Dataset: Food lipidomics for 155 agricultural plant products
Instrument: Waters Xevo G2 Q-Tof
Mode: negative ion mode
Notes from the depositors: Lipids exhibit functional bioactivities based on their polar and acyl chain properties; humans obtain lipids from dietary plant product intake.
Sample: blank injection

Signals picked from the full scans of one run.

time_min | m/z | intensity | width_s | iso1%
13.53 | 280.741 | 1.5e2 | 2 | -
13.53 | 143.865 | 3.8e2 | 3 | -
13.53 | 318.716 | 2.0e2 | 2 | -
13.53 | 197.809 | 4.5e2 | 2 | -
13.53 | 278.740 | 3.4e2 | 3 | -
13.53 | 324.718 | 2.5e2 | 2 | -
13.53 | 106.040 | 1.6e2 | 1 | -
13.53 | 199.805 | 1.2e2 | 3 | -
13.54 | 178.977 | 5.0e2 | 2 | -
13.54 | 134.035 | 1.7e2 | 3 | -
13.54 | 303.939 | 1.3e2 | 2 | -
13.55 | 182.924 | 4.5e2 | 3 | -
13.55 | 164.839 | 1.6e2 | 1 | -
13.55 | 168.900 | 3.0e2 | 2 | -
13.55 | 123.054 | 3.2e2 | 2 | -
13.55 | 130.040 | 2.1e2 | 2 | -
13.56 | 119.022 | 3.0e2 | 2 | -
13.56 | 256.956 | 1.8e2 | 2 | -
13.56 | 148.053 | 1.5e2 | 5 | -
13.57 | 168.888 | 5.0e2 | 3 | -
13.57 | 122.890 | 2.3e2 | 5 | -
13.57 | 195.906 | 2.7e2 | 2 | -
13.58 | 210.952 | 3.7e2 | 3 | -
13.58 | 121.041 | 1.8e2 | 2 | -
13.58 | 117.026 | 5.3e2 | 3 | -
13.58 | 146.940 | 2.0e2 | 3 | -
13.59 | 219.844 | 3.3e2 | 3 | -
13.59 | 170.885 | 4.5e2 | 2 | -
13.59 | 278.740 | 2.8e2 | 2 | -
13.59 | 256.961 | 1.7e2 | 2 | -
13.60 | 137.007 | 2.6e2 | 1 | -
13.60 | 168.910 | 2.3e2 | 4 | -
13.60 | 195.903 | 2.2e2 | 3 | -
13.60 | 166.911 | 2.1e2 | 3 | -
13.60 | 189.854 | 3.1e2 | 3 | -
13.60 | 322.712 | 3.0e2 | 3 | -
13.61 | 221.846 | 2.0e2 | 5 | -
13.61 | 203.940 | 3.6e2 | 2 | -
13.61 | 276.746 | 2.5e2 | 3 | -
13.62 | 214.880 | 5.5e2 | 6 | -
13.62 | 241.896 | 3.9e2 | 1 | -
13.62 | 206.974 | 2.4e2 | 3 | -
13.62 | 341.047 | 1.8e2 | 2 | -
13.62 | 116.028 | 1.4e2 | 2 | -
13.63 | 136.053 | 1.5e2 | 3 | -
13.63 | 160.843 | 5.2e2 | 1 | -
13.63 | 136.862 | 4.7e2 | 2 | -
13.63 | 195.907 | 2.8e2 | 2 | -
13.64 | 119.026 | 1.4e2 | 2 | -
13.64 | 219.853 | 3.3e2 | 2 | -
13.64 | 134.988 | 1.6e2 | 2 | -
13.65 | 174.957 | 3.0e2 | 4 | -
13.65 | 164.836 | 2.3e2 | 6 | -
13.66 | 322.717 | 3.4e2 | 6 | -
13.66 | 121.042 | 2.6e2 | 2 | -
13.66 | 106.039 | 2.0e2 | 4 | -
13.66 | 182.836 | 1.7e2 | 3 | -
13.66 | 102.945 | 3.3e2 | 1 | -
13.66 | 243.903 | 2.9e2 | 2 | -
13.66 | 324.710 | 2.9e2 | 2 | -
13.67 | 178.977 | 2.7e2 | 4 | -
13.67 | 163.910 | 1.8e2 | 2 | -
13.67 | 166.913 | 1.6e2 | 3 | -
13.68 | 148.051 | 2.3e2 | 1 | -
13.68 | 232.764 | 3.2e2 | 2 | -
13.68 | 216.880 | 2.1e2 | 2 | -
13.69 | 160.840 | 5.6e2 | 9 | -
13.69 | 203.944 | 1.3e2 | 2 | -
13.70 | 234.764 | 3.9e2 | 2 | -
13.70 | 102.951 | 1.2e2 | 2 | -
13.70 | 214.877 | 4.4e2 | 4 | -
13.70 | 144.879 | 2.6e2 | 3 | -
13.70 | 125.877 | 1.4e2 | 2 | -
13.71 | 107.025 | 3.9e2 | 2 | -
13.71 | 197.807 | 3.2e2 | 1 | -
13.71 | 256.952 | 2.8e2 | 2 | -
13.71 | 252.998 | 1.7e2 | 5 | -
13.71 | 210.953 | 5.5e2 | 5 | -
13.71 | 184.918 | 1.3e2 | 3 | -
13.72 | 195.905 | 3.7e2 | 3 | -
13.72 | 142.886 | 4.2e2 | 2 | -
13.72 | 148.050 | 1.9e2 | 5 | -
13.73 | 219.844 | 5.1e2 | 3 | -
13.73 | 168.892 | 4.9e2 | 2 | -
13.73 | 199.803 | 3.6e2 | 1 | -
13.73 | 341.053 | 2.8e2 | 1 | -
13.73 | 221.839 | 2.2e2 | 2 | -
13.73 | 169.877 | 2.1e2 | 1 | -
13.73 | 322.722 | 4.7e2 | 2 | -
13.73 | 205.940 | 1.8e2 | 2 | -
13.73 | 178.976 | 1.6e2 | 1 | -
13.74 | 160.844 | 5.3e2 | 6 | -
13.74 | 123.057 | 2.0e2 | 1 | -
13.74 | 136.047 | 1.2e2 | 1 | -
13.74 | 136.865 | 3.4e2 | 4 | -
13.75 | 234.766 | 2.7e2 | 2 | -
13.75 | 130.043 | 2.6e2 | 1 | -
13.75 | 119.026 | 1.8e2 | 2 | -
13.75 | 216.877 | 1.6e2 | 3 | -
13.75 | 252.992 | 1.3e2 | 2 | -
